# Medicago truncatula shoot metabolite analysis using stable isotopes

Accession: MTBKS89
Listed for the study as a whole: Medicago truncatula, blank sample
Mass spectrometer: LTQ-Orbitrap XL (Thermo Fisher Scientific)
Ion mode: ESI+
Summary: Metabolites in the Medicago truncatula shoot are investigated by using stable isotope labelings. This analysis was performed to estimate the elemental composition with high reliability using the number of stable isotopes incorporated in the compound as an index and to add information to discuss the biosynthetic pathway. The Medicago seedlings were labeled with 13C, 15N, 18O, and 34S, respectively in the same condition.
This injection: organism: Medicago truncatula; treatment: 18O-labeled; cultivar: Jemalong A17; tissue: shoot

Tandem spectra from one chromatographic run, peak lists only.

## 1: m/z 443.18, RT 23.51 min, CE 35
289.11:5 357.28:6 399.23:100 423.31:4

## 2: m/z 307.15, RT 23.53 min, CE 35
154.21:8 166.05:15 172.14:5 184.11:13 289.07:100 290.14:17

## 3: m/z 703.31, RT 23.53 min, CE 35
542.34:17 543.47:6 544.31:14 561.53:5 562.30:25 564.44:8 651.36:8 670.33:31 671.26:100

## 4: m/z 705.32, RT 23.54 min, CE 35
543.53:10 544.39:36 545.30:8 563.33:10 564.33:39 653.27:14 671.65:7 672.54:62 673.32:100

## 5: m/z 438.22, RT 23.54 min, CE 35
135.07:6 155.18:11 230.98:12 249.01:100 266.90:5 383.10:9 392.09:7 400.94:8 402.55:6 403.17:26 419.16:5 420.28:18 420.98:11

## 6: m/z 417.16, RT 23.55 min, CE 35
121.09:27 127.11:11 149.15:38 151.22:8 167.18:18 169.24:35 187.20:7 191.13:9 211.26:9 213.11:14 215.11:17 229.15:10 231.16:22 233.18:16 239.28:6 247.11:16 257.29:20 259.24:7 275.28:8 277.22:16 293.15:7 313.23:6 329.28:6 331.19:5 333.35:6 355.28:7 361.19:14 363.14:6 371.34:11 372.38:8 373.31:55 379.17:16 381.28:13 397.15:100 398.32:10 399.22:79

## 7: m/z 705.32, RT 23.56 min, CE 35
532.33:6 542.32:15 543.53:13 544.40:49 545.33:11 562.31:27 563.42:17 564.29:59 565.31:8 641.25:5 653.33:10 671.30:83 672.43:66 673.27:100 674.26:11

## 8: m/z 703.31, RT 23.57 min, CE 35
542.25:20 543.24:4 544.32:14 562.35:23 564.33:7 651.32:7 670.52:27 671.32:100

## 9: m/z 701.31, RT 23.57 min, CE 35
540.28:8 542.31:15 544.34:4 560.30:16 562.36:14 649.29:6 669.24:100

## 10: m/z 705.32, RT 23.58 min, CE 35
544.34:21 545.33:15 564.35:15 565.30:10 653.19:8 654.22:6 673.33:100 674.32:63

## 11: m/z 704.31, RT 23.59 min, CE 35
542.30:12 543.31:6 544.31:11 545.31:7 562.27:16 563.28:7 564.34:6 651.25:6 652.31:5 671.25:100 672.27:59

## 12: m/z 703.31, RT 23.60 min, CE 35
530.23:4 542.22:32 543.26:8 544.29:18 560.33:7 561.48:7 562.36:43 563.35:9 564.30:13 639.34:4 651.22:8 669.22:33 670.36:32 671.27:100 672.24:16

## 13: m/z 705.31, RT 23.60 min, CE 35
543.42:6 544.34:37 545.30:6 563.57:13 564.35:32 653.30:12 671.63:5 672.46:48 673.28:100

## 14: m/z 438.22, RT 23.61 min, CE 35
135.16:7 155.15:6 231.00:14 249.01:100 251.01:4 266.84:9 323.14:6 349.19:7 365.15:6 366.94:9 383.20:5 385.12:12 393.24:5 401.07:6 402.50:4 403.28:14 418.29:7 419.64:19 420.65:87 428.07:5

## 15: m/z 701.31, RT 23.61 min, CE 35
540.26:9 542.23:20 544.31:5 560.25:18 562.28:15 649.25:5 651.32:4 657.43:5 668.33:14 669.27:100

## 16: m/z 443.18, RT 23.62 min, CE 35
357.26:6 399.27:100

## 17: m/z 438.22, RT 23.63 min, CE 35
135.14:7 155.09:6 231.08:10 248.92:100 251.01:4 266.91:10 323.20:6 349.23:5 367.21:13 383.19:6 385.08:16 391.19:10 392.11:11 393.22:4 401.26:5 403.06:7 418.46:6 419.24:18 420.09:48 420.80:86

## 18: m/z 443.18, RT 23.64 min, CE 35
357.41:4 399.26:100

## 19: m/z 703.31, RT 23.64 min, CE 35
542.33:19 543.53:5 544.37:13 561.53:5 562.29:25 564.37:7 651.29:8 670.49:37 671.27:100

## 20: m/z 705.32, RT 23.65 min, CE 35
543.56:7 544.35:34 545.32:4 546.32:4 563.53:10 564.36:28 653.26:12 672.20:32 673.27:100

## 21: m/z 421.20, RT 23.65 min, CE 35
149.15:15 155.26:8 159.17:9 169.09:20 170.07:8 171.06:8 173.19:19 176.91:9 215.26:11 258.45:10 259.19:9 279.40:10 289.33:8 307.47:8 338.82:9 339.43:8 340.18:8 356.91:29 357.86:25 365.06:18 375.28:33 376.33:21 377.26:22 382.46:12 383.28:20 385.36:10 389.25:64 399.84:14 400.50:21 401.21:67 402.38:35 403.21:100 404.26:23 405.18:10 411.31:21 412.12:14

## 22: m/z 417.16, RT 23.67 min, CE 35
121.11:15 123.17:6 127.02:11 149.03:43 151.19:9 167.15:31 168.48:5 169.10:49 175.02:8 187.17:6 191.20:6 195.19:5 211.28:8 213.01:19 215.15:13 229.12:14 231.10:18 233.10:21 239.32:11 253.08:7 257.20:39 259.17:10 275.23:13 277.17:16 293.15:9 355.22:8 361.12:14 371.19:15 373.36:18 379.16:13 380.40:7 381.19:10 397.17:100 398.29:21 399.20:34 400.12:6

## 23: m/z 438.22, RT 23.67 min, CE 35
135.11:4 155.13:4 231.12:8 248.38:6 249.00:75 266.83:6 289.24:9 290.47:4 291.45:6 299.15:5 323.33:6 333.29:5 357.00:5 366.54:4 367.32:7 379.37:5 384.92:8 391.48:8 392.13:12 393.17:8 401.10:9 403.05:9 418.44:8 419.48:19 420.66:100

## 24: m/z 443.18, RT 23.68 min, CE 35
357.30:5 399.27:100

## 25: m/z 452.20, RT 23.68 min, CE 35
380.88:4 399.13:5 416.48:9 417.12:100 434.69:47

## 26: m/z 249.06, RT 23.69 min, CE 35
124.13:5 127.00:30 145.05:5 173.13:5 189.25:5 191.18:4 201.11:10 203.12:10 207.04:5 212.94:8 219.22:4 221.14:9 229.21:6 231.00:100 232.16:4 239.17:5

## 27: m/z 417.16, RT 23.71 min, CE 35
121.04:15 123.14:5 127.08:9 149.06:36 151.17:10 167.12:18 169.21:46 187.11:5 189.13:4 191.18:6 211.21:8 213.01:18 215.16:14 229.21:11 231.16:13 233.12:22 239.21:9 247.08:5 257.17:37 259.24:9 275.18:10 277.29:15 293.24:6 333.14:4 355.31:9 361.15:14 363.38:5 373.35:23 379.18:12 381.18:11 397.18:100 399.12:42

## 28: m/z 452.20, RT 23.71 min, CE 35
381.09:8 397.17:5 399.08:11 416.44:13 417.10:100 433.95:4 434.74:61

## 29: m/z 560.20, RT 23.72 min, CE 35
185.14:4 317.12:6 319.07:45 337.14:20 361.18:33 403.22:10 489.15:22 506.64:12 507.24:41 524.99:10 542.30:17 543.06:100

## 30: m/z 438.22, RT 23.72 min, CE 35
231.19:15 249.01:100 267.11:13 289.60:12 291.15:33 293.28:19 297.29:11 316.91:11 323.10:10 333.20:13 349.22:12 351.37:11 352.32:14 357.30:11 367.10:18 374.01:30 378.37:12 379.37:16 385.28:22 389.05:15 391.74:40 392.51:29 393.32:17 394.29:17 401.23:11 402.91:31 406.22:15 407.35:11 418.13:39 419.23:30 420.25:98 420.90:56 421.67:34 422.99:14 428.07:17 429.00:33

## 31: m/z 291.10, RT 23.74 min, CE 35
246.07:26 248.20:4 274.09:100

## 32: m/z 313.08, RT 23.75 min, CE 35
269.14:100

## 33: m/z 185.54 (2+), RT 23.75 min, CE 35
130.02:8 165.04:84 173.99:100 182.83:4 240.94:6

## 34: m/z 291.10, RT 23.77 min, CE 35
246.17:25 248.22:5 274.15:100

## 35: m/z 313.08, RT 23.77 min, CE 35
269.18:100

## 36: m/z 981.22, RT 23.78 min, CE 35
357.14:10 449.25:11 532.98:13 802.98:5 804.07:16 805.04:100

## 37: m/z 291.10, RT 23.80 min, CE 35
246.16:22 248.16:5 274.13:100

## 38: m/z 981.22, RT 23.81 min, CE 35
273.23:9 357.06:16 449.20:8 533.09:9 802.99:8 804.42:30 805.17:100 963.46:5

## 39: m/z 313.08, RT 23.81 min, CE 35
269.19:100

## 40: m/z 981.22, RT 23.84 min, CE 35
273.16:7 357.20:15 449.22:10 533.23:12 802.96:16 804.24:28 805.04:100 936.85:6
